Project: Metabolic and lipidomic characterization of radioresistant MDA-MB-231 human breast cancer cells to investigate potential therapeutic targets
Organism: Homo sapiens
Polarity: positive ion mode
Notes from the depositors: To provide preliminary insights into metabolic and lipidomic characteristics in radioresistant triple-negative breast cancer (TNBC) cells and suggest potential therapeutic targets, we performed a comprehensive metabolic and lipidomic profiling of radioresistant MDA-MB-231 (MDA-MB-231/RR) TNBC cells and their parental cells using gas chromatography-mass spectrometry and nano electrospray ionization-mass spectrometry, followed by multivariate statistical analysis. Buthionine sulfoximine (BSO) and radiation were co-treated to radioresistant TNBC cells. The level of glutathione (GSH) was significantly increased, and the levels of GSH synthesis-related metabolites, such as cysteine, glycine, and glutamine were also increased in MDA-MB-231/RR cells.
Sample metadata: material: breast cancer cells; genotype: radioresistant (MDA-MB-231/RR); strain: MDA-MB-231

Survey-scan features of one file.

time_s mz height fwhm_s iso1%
99 786.7 1.1e5 16 -
99 760.9 9.0e4 1 54
99 801.2 6.7e4 10 -
99 507.6 5.8e4 7 44
99 804.0 5.4e4 3 -
99 789.0 4.4e4 8 57
99 611.0 3.7e4 11 -
99 784.8 3.6e4 20 -
99 732.5 6.0e4 2 -
99 594.9 4.3e4 5 -
99 563.2 3.6e4 4 -
99 1011.0 1.0e5 4 -
100 804.2 5.2e4 8 -
100 1010.1 3.5e4 7 -
100 804.5 4.5e4 5 -
100 1012.7 7.9e4 4 -
100 732.5 5.3e4 3 -
101 800.6 6.3e4 3 -
101 1013.3 5.2e4 12 -
101 762.4 3.4e4 6 -
101 578.6 3.6e4 14 -
101 804.4 4.7e4 2 -
101 787.9 7.1e4 8 -
102 734.5 4.1e4 3 -
102 746.5 4.1e4 6 -
102 760.5 1.2e5 15 -
102 818.3 3.5e4 11 -
102 608.8 3.5e4 10 -
102 803.0 9.4e4 14 -
102 733.6 3.7e4 8 -
102 758.4 3.8e4 4 -
102 1011.2 1.2e5 7 70
102 610.2 3.4e4 33 -
102 720.4 3.9e4 5 -
102 819.5 4.0e4 7 -
103 732.7 4.3e4 1 61
103 784.8 4.2e4 12 -
103 594.8 3.3e4 4 -
103 761.5 6.8e4 8 -
103 1010.6 6.5e4 4 -
103 720.7 4.0e4 1 52
103 819.9 3.7e4 9 -
103 563.2 3.6e4 2 -
103 801.3 6.9e4 7 -
103 506.6 1.3e5 8 33
104 1011.8 9.0e4 4 -
104 758.7 4.0e4 13 75
104 814.8 3.4e4 2 -
104 732.5 6.3e4 6 -
104 803.9 5.4e4 5 74
104 1011.0 9.0e4 1 91
104 1012.5 8.2e4 8 -
104 819.1 5.3e4 22 -
104 787.2 1.1e5 6 -
105 800.4 5.6e4 5 -
105 818.8 4.9e4 2 -
105 801.0 8.9e4 12 -
105 787.4 8.6e4 2 62
105 532.1 3.7e4 11 31
105 785.3 3.4e4 3 -
105 1013.4 5.9e4 4 -
105 1009.5 3.4e4 6 -
106 786.2 7.9e4 2 -
106 802.1 6.5e4 10 -
106 762.8 3.4e4 5 -
106 746.5 3.4e4 7 -
106 578.8 3.3e4 7 -
106 1010.5 6.1e4 2 -
106 507.6 7.1e4 11 -
106 788.1 5.6e4 4 -
106 592.9 3.3e4 11 -
107 803.1 9.5e4 17 -
107 1011.6 8.9e4 1 -
107 746.5 3.8e4 6 -
107 787.4 8.8e4 0 -
107 818.8 3.8e4 1 -
107 787.3 1.0e5 10 -
107 803.3 8.4e4 2 -
107 720.4 4.4e4 6 62
107 594.9 4.4e4 5 -
107 610.7 3.4e4 8 -
108 801.2 6.4e4 5 -
108 761.8 5.0e4 2 -
108 782.6 3.6e4 3 -
108 1012.6 7.3e4 2 -
108 1010.7 5.1e4 1 -
108 758.6 4.5e4 9 -
108 785.8 4.4e4 6 -
108 800.7 7.1e4 7 -
108 732.6 5.0e4 2 57
108 1009.3 4.0e4 10 -
108 594.8 3.7e4 3 -
108 734.5 3.4e4 7 58
108 804.8 3.3e4 5 43
109 732.5 6.0e4 4 57
109 758.8 3.3e4 3 -
109 761.6 6.2e4 6 -
109 1013.5 4.2e4 1 -
109 1010.8 6.9e4 2 -
109 563.3 3.9e4 2 49
109 760.6 1.1e5 1 -
109 720.4 4.3e4 4 -
109 733.6 3.5e4 3 -
110 746.5 3.4e4 3 -
110 1011.3 1.2e5 3 -
110 788.7 5.4e4 5 -
110 819.1 5.0e4 4 -
110 784.6 3.6e4 10 -
110 787.1 1.0e5 6 -
110 801.1 6.7e4 1 -
110 761.4 5.9e4 7 -
110 803.7 5.6e4 6 -
110 578.9 3.3e4 5 -
110 800.1 3.8e4 3 -
110 786.6 1.2e5 7 -
110 801.7 5.4e4 3 -
110 594.8 4.0e4 12 57
110 734.5 3.4e4 5 -
110 758.2 3.3e4 2 -
111 1014.4 3.3e4 5 -
111 1010.3 3.9e4 6 -
111 720.4 3.8e4 4 -
111 1012.0 8.2e4 4 60
111 532.2 3.6e4 9 43
111 804.3 3.5e4 1 75
112 788.2 7.4e4 11 -
112 1012.5 7.9e4 2 65
112 746.6 3.8e4 5 -
112 758.6 4.4e4 8 -
112 609.1 3.3e4 6 -
112 1010.7 7.1e4 3 -
112 507.6 5.7e4 2 -
112 1013.5 5.0e4 2 -
112 785.2 3.4e4 7 -
113 1011.4 1.3e5 8 -
113 786.0 4.7e4 2 -
113 563.1 3.5e4 2 -
113 1011.2 1.0e5 4 -
113 819.4 4.4e4 2 -
114 611.1 3.7e4 3 -
114 721.3 3.5e4 1 -
114 734.6 3.5e4 3 -
114 761.6 5.7e4 3 -
114 804.5 4.9e4 3 -
115 818.8 6.2e4 2 -
116 734.5 3.4e4 3 -
116 787.3 1.2e5 10 -
116 746.5 3.4e4 4 -
116 785.4 3.3e4 5 -
116 1012.0 9.2e4 5 61
116 720.5 4.4e4 7 -
116 802.9 7.2e4 1 81
117 788.7 5.6e4 4 -
117 532.2 3.4e4 5 -
117 1012.6 7.6e4 2 -
117 759.0 3.9e4 8 -
118 732.7 4.8e4 3 -
118 592.8 3.4e4 1 -
118 1010.3 4.3e4 1 -
119 761.2 4.3e4 2 -
